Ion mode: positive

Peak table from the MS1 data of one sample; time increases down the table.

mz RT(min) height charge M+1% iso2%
532.491 16.88 1.8e1 - - -
495.472 16.88 8.1e0 - - -
651.656 16.89 2.7e1 - - -
637.655 16.89 2.4e1 - - -
535.497 16.89 1.9e1 - - -
701.629 16.89 1.2e1 - - -
688.677 16.90 2.8e1 - - -
575.543 16.90 2.2e1 - - -
549.529 16.90 2.1e1 - - -
507.471 16.90 1.0e1 - - -
489.413 16.90 8.7e0 - - -
648.662 16.90 4.3e1 - - -
273.179 16.90 4.3e1 - - -
537.526 16.90 2.4e1 - - -
576.562 16.91 3.4e1 - - -
536.520 16.91 3.0e1 - - -
512.529 16.91 2.5e1 - - -
146.983 16.91 2.4e1 - - -
355.288 16.91 1.8e1 - - -
511.500 16.91 1.1e1 - - -
633.498 16.91 8.1e0 - - -
618.597 16.92 4.1e1 - - -
610.638 16.92 3.5e1 - - -
644.616 16.92 3.0e1 - - -
617.587 16.92 2.9e1 - - -
589.548 16.92 2.8e1 - - -
567.582 16.92 2.7e1 - - -
553.553 16.92 2.4e1 - - -
700.692 16.92 2.2e1 - - -
715.222 16.92 1.6e1 - - -
664.671 16.93 3.3e1 - - -
593.597 16.93 3.1e1 - - -
574.547 16.93 2.9e1 - - -
526.546 16.93 2.6e1 - - -
561.529 16.93 1.9e1 - - -
521.494 16.93 1.6e1 - - -
215.131 16.93 1.5e1 - - -
519.483 16.93 1.3e1 - - -
514.533 16.93 1.0e1 - - -
564.554 16.94 4.4e1 - - -
596.624 16.94 4.1e1 - - -
629.576 16.94 2.3e1 - - -
597.612 16.94 2.2e1 - - -
158.971 16.94 1.5e1 - - -
671.628 16.94 1.4e1 - - -
129.991 16.94 1.2e1 - - -
485.381 16.94 9.5e0 - - -
603.574 16.95 3.3e1 - - -
103.963 16.95 2.3e1 - - -
582.605 16.95 3.7e1 - - -
650.660 16.95 3.7e1 - - -
704.716 16.95 2.2e1 - - -
628.583 16.95 2.1e1 - - -
531.470 16.95 1.2e1 - - -
694.739 16.95 1.2e1 - - -
632.615 16.96 3.5e1 - - -
535.510 16.96 1.9e1 - - -
699.677 16.97 1.4e1 - - -
338.112 16.98 3.0e1 - - -
443.332 16.98 1.8e1 - - -
384.353 16.98 1.2e1 - - -
376.327 16.99 3.2e1 - - -
374.316 16.99 3.1e1 - - -
697.658 16.99 2.9e1 - - -
631.604 16.99 2.3e1 - - -
303.310 17.00 3.8e1 - - -
209.162 17.00 2.5e1 - - -
208.179 17.00 1.6e1 - - -
175.154 17.01 3.2e1 - - -
623.651 17.01 1.7e1 - - -
240.238 17.01 1.4e1 - - -
716.719 17.01 1.4e1 - - -
566.572 17.01 3.9e1 - - -
494.470 17.01 1.4e1 - - -
610.639 17.02 3.2e1 - - -
597.528 17.02 1.4e1 - - -
531.406 17.02 1.4e1 - - -
596.634 17.03 3.8e1 - - -
549.526 17.03 2.5e1 - - -
149.029 17.03 1.5e1 - - -
731.748 17.03 8.1e0 - - -
656.630 17.04 2.7e1 - - -
560.533 17.04 2.4e1 - - -
520.498 17.04 2.3e1 - - -
493.452 17.04 6.1e0 - - -
273.181 17.05 3.3e1 - - -
635.641 17.05 3.1e1 - - -
583.603 17.05 2.6e1 - - -
553.558 17.05 2.6e1 - - -
657.619 17.05 2.1e1 - - -
721.678 17.05 1.6e1 - - -
646.640 17.06 3.9e1 - - -
613.567 17.06 2.8e1 - - -
103.958 17.06 2.3e1 - - -
542.584 17.06 1.9e1 - - -
757.721 17.06 9.2e0 - - -
633.619 17.06 2.9e1 - - -
644.607 17.06 2.8e1 - - -
508.496 17.06 2.4e1 - - -
601.566 17.06 2.2e1 - - -
